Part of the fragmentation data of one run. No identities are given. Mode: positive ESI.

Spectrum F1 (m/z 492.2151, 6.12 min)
334.0880:100 149.0561:65 105.0313:42 475.0945:30 371.0703:12 215.0172:11 335.0907:11 285.0576:10 389.0809:9 476.0974:7

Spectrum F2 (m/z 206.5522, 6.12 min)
105.0320:100 197.0072:71 178.9965:48 160.9874:20 95.0460:14 150.9806:12 106.0336:10 168.9904:7 77.0364:7 183.9991:4

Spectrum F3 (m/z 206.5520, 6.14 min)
105.0316:100 197.0074:88 178.9966:45 77.0375:29 160.9869:25 95.0473:25 150.9800:23 116.9985:9 106.0375:6 180.0029:6

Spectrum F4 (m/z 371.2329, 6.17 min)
149.0564:100 105.0308:33 125.0934:12 97.1005:12 263.0717:10 245.0643:9 369.2523:9 189.1111:7 227.1191:7 215.0127:6

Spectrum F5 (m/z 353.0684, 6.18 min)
233.0722:100 149.0562:23 105.0313:21 234.0773:12 215.0149:7 109.0985:7 150.0598:5 93.0674:5 351.2019:4 285.0581:4

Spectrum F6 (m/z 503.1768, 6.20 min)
149.0556:100 105.0310:13 150.0593:11 282.0747:7 193.0806:4 99.0417:3 337.1182:2

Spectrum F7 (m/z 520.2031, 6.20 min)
149.0558:100 184.0681:16 105.0310:12 150.0591:12 193.0805:7 337.1183:4 99.0422:3 271.0668:2

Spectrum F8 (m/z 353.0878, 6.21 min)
233.0724:100 149.0559:14 105.0313:13 234.0761:11 296.2501:8 285.0535:6 215.0152:5 261.2166:5 121.0249:5 164.9896:4

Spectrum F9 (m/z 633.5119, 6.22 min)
299.2498:100 149.0558:85 281.2397:72 263.2290:37 245.2192:21 253.2450:20 155.1396:20 300.2531:20 141.1236:15 282.2433:13

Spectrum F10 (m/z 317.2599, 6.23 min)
149.0558:100 105.0310:37 150.0594:10 106.0349:3

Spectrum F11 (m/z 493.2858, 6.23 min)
334.0875:100 149.0558:74 105.0309:51 475.0929:27 371.0695:14 355.2056:12 285.0565:12 373.2151:12 335.0910:12 389.0791:10

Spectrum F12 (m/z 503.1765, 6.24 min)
149.0555:100 105.0310:25 150.0589:15 282.0772:9 163.0718:8 501.3221:5 193.0806:4 475.0915:4 501.2612:4 373.2130:3

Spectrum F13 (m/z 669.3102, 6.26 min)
373.2148:100 337.0948:72 391.2251:38 355.2053:30 371.1993:24 374.2197:21 669.3103:18 369.1854:17 338.0985:16 233.0627:11

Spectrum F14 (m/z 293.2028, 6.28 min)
293.2023:100 215.0163:92 197.0065:73 151.1071:53 178.9963:44 105.0311:43 249.0571:29 192.9958:28 285.0548:21 174.9851:21

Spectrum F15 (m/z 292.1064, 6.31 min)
215.0163:100 197.0070:79 105.0315:41 178.9966:37 192.9969:28 249.0563:26 285.0565:19 174.9843:16 160.9852:13 156.9764:13

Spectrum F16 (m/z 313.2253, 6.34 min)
149.0552:100 105.0306:36 313.2253:12 150.0587:6 293.2032:3

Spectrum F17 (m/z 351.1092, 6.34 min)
351.1093:100 105.0314:15 149.0553:9 89.0575:9 195.1165:8 119.0477:6 215.0139:6 133.0828:5 163.0700:5 85.0972:5

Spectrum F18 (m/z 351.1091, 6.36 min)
351.1108:100 105.0305:11 119.0458:9 149.0551:6 89.0593:5 133.0844:4 151.0952:4 215.0141:4 93.0672:4 197.0095:3

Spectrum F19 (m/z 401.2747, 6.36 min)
401.2746:100 345.1346:5 149.0536:2 105.0305:1 271.0662:1 289.0737:1 346.1369:1 163.0708:1 215.0119:1

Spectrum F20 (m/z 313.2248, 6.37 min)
149.0552:100 105.0306:37 313.2247:10 150.0585:6

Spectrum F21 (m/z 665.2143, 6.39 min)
351.1094:100 337.0938:78 352.1133:22 338.0973:16 663.4079:3 353.1154:3 339.0991:2 335.1143:2

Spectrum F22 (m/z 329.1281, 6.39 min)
149.0554:100 163.0704:66 119.0456:49 105.0304:33 164.0742:6 150.0586:5 120.0494:4 91.0520:3 109.0616:3

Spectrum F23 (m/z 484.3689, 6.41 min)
133.0827:100 89.0574:58 419.3000:49 149.0556:41 177.1073:37 105.0309:32 465.3080:28 401.2915:27 447.2985:27 285.0537:20

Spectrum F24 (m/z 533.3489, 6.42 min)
533.3496:100 149.0548:71 193.0800:8 150.0578:6 105.0298:6 531.3420:5 351.1326:3 113.0566:2

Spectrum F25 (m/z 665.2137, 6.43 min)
337.0931:100 663.4072:100 351.1088:96 352.1110:23 338.0973:20 367.1670:8 133.0826:7 89.0585:6 371.1980:5 368.1736:4

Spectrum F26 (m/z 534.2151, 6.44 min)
149.0550:100 150.0582:11 193.0798:10 105.0304:9 113.0564:4 351.1310:3 278.0717:3

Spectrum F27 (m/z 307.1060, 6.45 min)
165.0860:100 105.0301:39 149.0548:25 193.1148:18 163.0706:18 179.1010:11 166.0885:10 291.1879:6 135.0783:5 151.1076:5

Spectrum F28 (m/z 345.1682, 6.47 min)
345.1690:100 289.1087:54 105.0302:49 163.0698:42 233.0476:14 106.0334:7 215.0375:7 164.0721:6 290.1095:6 228.9706:4

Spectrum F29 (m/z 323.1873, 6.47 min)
136.9954:100 155.0056:13 109.0014:10 211.0661:4 137.9992:3 105.0303:3

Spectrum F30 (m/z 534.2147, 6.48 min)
149.0549:100 150.0585:10 105.0304:10 193.0792:9 113.0568:3 351.1302:3

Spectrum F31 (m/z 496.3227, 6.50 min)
184.0669:100 104.1037:22 496.3223:20 185.0699:7 124.9956:5 86.0944:5 313.2623:5 478.3113:4 258.1010:3

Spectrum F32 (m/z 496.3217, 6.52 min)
184.0668:100 104.1036:23 496.3214:17 185.0698:6 124.9955:6 313.2618:5 86.0940:5 478.3135:5 258.1000:3

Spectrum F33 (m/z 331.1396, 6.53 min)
149.0547:100 105.0302:30 150.0580:11 331.1396:6 163.0695:4 215.0145:3

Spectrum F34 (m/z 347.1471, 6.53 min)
291.0858:100 235.0256:84 347.1470:65 155.0622:45 105.0299:23 163.0673:19 149.0547:17 292.0910:13 178.9657:12 345.1678:10

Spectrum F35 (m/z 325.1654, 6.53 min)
156.9842:100 138.9742:59 98.9811:39 110.9803:20 136.9951:19 213.0439:7 155.0040:5 215.0149:5 105.0287:4 157.9909:3

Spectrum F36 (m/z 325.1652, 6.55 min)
156.9834:100 138.9742:68 98.9808:45 136.9947:29 110.9809:22 155.0052:9 213.0442:8 105.0296:7 215.0147:7 197.0048:4

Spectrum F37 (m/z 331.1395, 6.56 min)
149.0542:100 105.0299:37 150.0576:11 167.0631:9 215.0134:6 197.0053:4 106.0322:3 331.1402:3

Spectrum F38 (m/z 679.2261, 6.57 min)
337.0919:100 365.1222:68 338.0954:19 366.1250:16 337.1863:5 335.1776:3 339.0974:3 353.1857:3 335.2057:2

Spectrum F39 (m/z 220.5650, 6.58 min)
215.0148:100 105.0305:71 197.0051:56 178.9949:38 150.9792:25 95.0457:15 168.9876:14 160.9853:14 106.0330:10 77.0396:7

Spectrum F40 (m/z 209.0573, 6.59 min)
105.0308:100 197.0045:47 178.9962:25 149.0548:25 95.0465:19 160.9847:11 77.0390:6 56.9656:4

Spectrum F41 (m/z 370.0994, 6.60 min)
105.0300:100 163.0695:43 253.0052:24 209.0182:12 150.9789:8 106.0338:7 212.9756:6 234.9981:4 95.0458:4 191.0082:4

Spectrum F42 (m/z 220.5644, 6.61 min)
215.0145:100 105.0304:88 197.0040:69 150.9786:36 178.9947:35 160.9857:21 95.0463:16 168.9881:15 77.0366:12 106.0333:11

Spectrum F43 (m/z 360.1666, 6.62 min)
105.0298:100 163.0693:87 215.0143:13 197.0051:8 164.0726:7 106.0328:7 178.9951:4 160.9850:3 95.0455:2

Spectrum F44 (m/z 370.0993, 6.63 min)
105.0298:100 163.0692:40 253.0046:21 209.0176:12 106.0323:7 95.0435:7 150.9792:5 197.0034:5 121.0605:4 168.9886:4

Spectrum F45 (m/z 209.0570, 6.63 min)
105.0301:100 149.0540:39 197.0050:16 95.0446:12 178.9936:9 152.0552:7 77.0383:6 160.9812:4

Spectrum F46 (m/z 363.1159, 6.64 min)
105.0297:100 163.0691:46 215.0145:26 106.0337:16 197.0052:16 164.0720:14 178.9942:9 95.0459:5 160.9855:4 359.0661:3

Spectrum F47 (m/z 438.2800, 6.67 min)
266.2734:100 155.0643:58 267.2773:23 284.2840:18 111.0400:14 173.0741:13 89.0573:10 438.2787:9 163.1273:8 157.0786:8

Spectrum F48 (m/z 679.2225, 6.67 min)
337.0910:100 365.1208:67 338.0943:21 366.1238:15 676.3758:5 676.8749:3 339.0983:3 677.3787:2 367.1284:2

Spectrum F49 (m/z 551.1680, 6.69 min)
149.0539:100 150.0574:11 105.0298:11 193.0783:7

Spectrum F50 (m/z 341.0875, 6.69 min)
105.0295:100 163.0689:96 149.0540:19 164.0718:5 106.0339:4

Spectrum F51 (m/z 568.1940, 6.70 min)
149.0540:100 193.0782:11 150.0571:10 105.0297:9 227.1664:6 295.0615:4 199.1729:3 340.2463:3 233.0686:3 381.0799:2

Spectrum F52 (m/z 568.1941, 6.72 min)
149.0538:100 227.1665:13 193.0779:11 105.0294:11 150.0567:9 199.1730:7 340.2449:6 163.0693:3 86.0939:2

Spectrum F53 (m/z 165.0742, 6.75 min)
105.0312:100 95.0456:31 77.0365:25 106.0341:14 96.0491:3 78.0398:3

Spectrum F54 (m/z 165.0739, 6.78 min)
105.0315:100 95.0458:34 77.0366:24 106.0339:15 96.0492:3 78.0396:2

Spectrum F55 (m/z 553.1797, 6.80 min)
553.1801:100 149.0537:46 333.0804:25 431.1490:16 105.0293:12 163.0692:10 106.0452:7 293.1965:6 334.0836:6 150.0570:5

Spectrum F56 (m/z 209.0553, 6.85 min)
105.0290:100 197.0046:34 149.0533:26 95.0452:15 178.9929:12 160.9818:11 77.0359:9 116.9976:7 106.0330:5

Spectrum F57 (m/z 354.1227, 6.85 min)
105.0288:100 163.0682:36 303.0558:10 106.0320:10 199.0362:7

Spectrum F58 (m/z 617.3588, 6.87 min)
133.0799:100 89.0561:63 121.0593:50 177.1038:48 247.1939:42 124.0750:30 291.2177:28 102.0633:24 147.0735:20 165.0830:20

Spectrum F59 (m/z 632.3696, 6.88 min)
133.0800:100 89.0559:66 177.1043:54 247.1936:51 121.0592:43 291.2180:30 124.0749:30 102.0629:29 337.1892:28 407.1848:22

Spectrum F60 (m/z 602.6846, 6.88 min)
133.0799:100 89.0560:60 365.1181:54 121.0592:53 177.1035:41 247.1936:41 102.0634:34 124.0758:25 291.2171:23 407.1846:20

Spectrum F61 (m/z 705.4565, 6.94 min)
365.1404:100 133.0878:40 702.4227:25 247.2086:23 89.0616:20 177.1146:20 366.1437:19 702.9244:19 291.2357:18 121.0664:13

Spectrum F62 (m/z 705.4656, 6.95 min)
365.1452:100 133.0896:78 702.4314:54 89.0627:44 247.2125:44 702.9332:42 177.1171:35 291.2394:34 121.0683:27 703.4364:22

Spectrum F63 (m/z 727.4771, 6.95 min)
133.0896:100 724.4454:81 724.9474:72 247.2121:57 177.1171:52 89.0627:48 291.2395:47 725.4520:35 121.0681:28 124.0840:21

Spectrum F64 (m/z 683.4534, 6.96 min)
133.0897:100 680.4182:81 247.2126:59 680.9205:57 89.0628:55 177.1170:45 291.2395:41 121.0680:37 681.4229:33 124.0844:24

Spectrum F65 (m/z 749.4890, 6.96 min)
133.0893:100 746.4587:82 746.9625:74 247.2126:55 89.0626:52 177.1165:47 291.2393:45 747.4657:34 121.0681:23 144.0813:20

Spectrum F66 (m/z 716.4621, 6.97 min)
133.0896:100 247.2121:64 89.0625:61 291.2389:59 177.1171:55 451.2422:27 407.2144:25 121.0681:24 166.0954:23 144.0811:22

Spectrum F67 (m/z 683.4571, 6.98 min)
133.0911:100 680.4250:99 680.9272:72 89.0637:59 247.2147:59 177.1188:42 121.0694:40 681.4289:40 291.2424:37 124.0856:21

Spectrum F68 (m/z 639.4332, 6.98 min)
636.3971:100 133.0911:88 636.8993:67 247.2148:51 89.0637:44 121.0697:41 177.1189:37 637.4021:32 291.2428:30 124.0857:20

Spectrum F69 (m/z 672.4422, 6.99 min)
133.0908:100 247.2146:77 89.0636:65 291.2425:52 177.1189:51 451.2469:36 121.0696:32 407.2186:32 144.0825:24 166.0967:23

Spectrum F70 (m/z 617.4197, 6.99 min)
614.3840:100 133.0910:81 614.8848:64 247.2151:50 89.0636:49 121.0696:44 177.1189:34 615.3860:32 291.2439:28 165.0969:21

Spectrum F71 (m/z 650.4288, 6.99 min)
133.0910:100 247.2150:78 89.0634:63 291.2428:50 177.1191:45 451.2467:40 407.2188:36 121.0697:31 144.0825:27 495.2748:26

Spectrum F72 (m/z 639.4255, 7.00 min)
636.3982:100 133.0911:73 636.9001:67 247.2152:47 89.0638:46 637.4013:38 121.0696:33 177.1189:30 291.2427:28 147.0862:16

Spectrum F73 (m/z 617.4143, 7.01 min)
614.3847:100 614.8854:67 133.0913:60 247.2151:41 121.0697:33 89.0636:32 615.3875:30 177.1193:28 291.2426:24 165.0974:13

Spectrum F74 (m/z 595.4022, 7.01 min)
592.3700:100 592.8721:73 133.0911:66 121.0694:45 247.2156:42 89.0638:39 593.3751:34 177.1197:25 291.2429:21 165.0974:16

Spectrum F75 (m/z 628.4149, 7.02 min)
133.0911:100 247.2155:62 89.0636:60 291.2424:43 177.1196:42 451.2464:37 121.0696:34 407.2188:30 144.0830:25 495.2725:24

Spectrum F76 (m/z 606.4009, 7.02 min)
133.0910:100 247.2148:80 89.0638:73 177.1190:51 291.2422:46 121.0691:42 407.2185:42 451.2462:41 495.2747:31 147.0860:25

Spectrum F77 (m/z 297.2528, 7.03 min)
169.1285:100 95.0893:34 155.1490:25 109.1048:20 81.0737:19 135.1212:14 93.0740:12 170.1325:11 107.0900:8 279.2407:8

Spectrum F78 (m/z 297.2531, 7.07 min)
183.1451:100 169.1289:35 95.0895:32 169.1649:27 109.1054:21 81.0744:18 251.2467:15 155.1484:11 135.1214:11 93.0743:9

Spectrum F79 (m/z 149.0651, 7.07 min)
105.0392:100 95.0532:32 77.0422:25 149.0648:12 106.0419:7 78.0456:3

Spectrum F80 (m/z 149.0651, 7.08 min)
105.0388:100 95.0525:21 77.0421:19 149.0659:9 106.0413:3

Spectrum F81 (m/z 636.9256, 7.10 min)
133.0907:100 337.1166:90 291.2417:75 247.2146:65 89.0639:52 177.1188:45 633.4376:38 184.0799:35 338.1210:33 121.0690:33

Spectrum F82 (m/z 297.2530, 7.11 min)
183.1449:100 153.1332:89 95.0900:44 135.1217:43 93.0739:34 81.0739:32 107.0898:31 121.1064:30 109.1051:30 169.1654:28

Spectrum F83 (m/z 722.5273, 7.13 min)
133.0908:100 291.2424:67 247.2150:62 379.1648:54 177.1195:48 89.0637:44 722.5262:38 365.1506:37 184.0799:30 121.0695:21

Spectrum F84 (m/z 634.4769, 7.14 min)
133.0916:100 337.1189:80 291.2440:73 247.2165:64 89.0639:50 177.1200:44 121.0706:25 165.0980:24 617.4518:20 292.2480:18

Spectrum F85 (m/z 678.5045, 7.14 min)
365.1512:100 133.0918:62 291.2432:43 337.1193:43 247.2152:35 89.0643:32 177.1196:30 366.1558:18 678.5007:18 121.0696:15

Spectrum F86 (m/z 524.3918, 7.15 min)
184.0809:100 104.1115:26 524.3926:24 521.3301:13 522.3326:7 185.0844:7 125.0048:6 133.0915:5 506.3797:5 341.3177:4

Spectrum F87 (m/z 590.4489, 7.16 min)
133.0915:100 247.2160:83 291.2443:73 89.0638:56 177.1194:42 165.0984:34 121.0701:34 573.4245:30 147.0863:20 292.2476:17

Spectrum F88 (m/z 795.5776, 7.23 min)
795.5786:100 793.5630:3 133.0919:2 177.1214:1 89.0642:1 792.6196:1

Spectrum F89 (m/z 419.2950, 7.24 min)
419.2957:100 169.0203:8 89.0646:8 141.0241:8 133.0927:7 415.2037:6 180.9967:3 253.0572:3 197.0150:3 177.1196:3

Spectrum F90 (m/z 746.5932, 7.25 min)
133.0916:100 177.1200:52 746.5948:51 89.0644:47 729.5695:26 221.1479:11 730.5690:11 127.1539:9 315.3053:9 85.1051:9

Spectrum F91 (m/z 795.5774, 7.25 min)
795.5776:100 793.5605:2 133.0916:1 177.1203:1 89.0646:1 792.6315:1

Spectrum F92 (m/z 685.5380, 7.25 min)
133.0920:100 683.4603:83 177.1199:44 89.0640:44 85.1059:14 221.1480:10 385.1937:9 117.0963:9 683.9391:8 134.0964:7

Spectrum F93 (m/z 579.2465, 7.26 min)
576.4407:100 149.0665:44 163.0829:38 577.4432:24 105.0385:13 575.4360:13 150.0698:4 164.0866:4 193.0949:3 577.3708:3

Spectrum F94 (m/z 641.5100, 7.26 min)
133.0916:100 639.4334:85 89.0643:53 177.1198:41 149.0661:14 85.1059:14 163.0817:13 221.1480:10 117.0965:9 639.9118:8

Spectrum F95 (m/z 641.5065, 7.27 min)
133.0910:100 639.4307:66 89.0637:62 177.1189:41 85.1051:15 163.0820:10 149.0652:9 134.0931:7 221.1466:7 117.0957:7

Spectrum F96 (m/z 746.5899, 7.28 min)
133.0910:100 746.5907:64 177.1185:53 89.0637:42 729.5649:24 221.1463:13 85.1046:12 730.5690:11 315.3007:11 271.2733:9

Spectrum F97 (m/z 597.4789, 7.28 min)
133.0913:100 595.4028:88 89.0639:56 177.1193:41 381.1093:31 149.0653:27 233.0875:25 85.1055:24 163.0816:23 479.1873:10

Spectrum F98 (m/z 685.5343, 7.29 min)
133.0910:100 89.0641:54 177.1192:41 683.4585:36 85.1048:14 221.1490:11 117.0964:8 134.0954:8 99.1207:8 87.0472:7

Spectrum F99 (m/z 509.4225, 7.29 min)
507.3477:100 133.0914:41 89.0630:29 177.1194:20 85.1041:8 71.0893:6 289.1722:5 333.2008:5 327.2127:5 149.0647:4

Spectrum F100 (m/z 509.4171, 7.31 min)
133.0898:100 507.3413:94 89.0626:78 177.1174:34 85.1044:25 333.1984:13 71.0890:11 111.1201:10 289.1693:8 327.2120:7

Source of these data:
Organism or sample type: Homo sapiens
MS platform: maXis
Preparation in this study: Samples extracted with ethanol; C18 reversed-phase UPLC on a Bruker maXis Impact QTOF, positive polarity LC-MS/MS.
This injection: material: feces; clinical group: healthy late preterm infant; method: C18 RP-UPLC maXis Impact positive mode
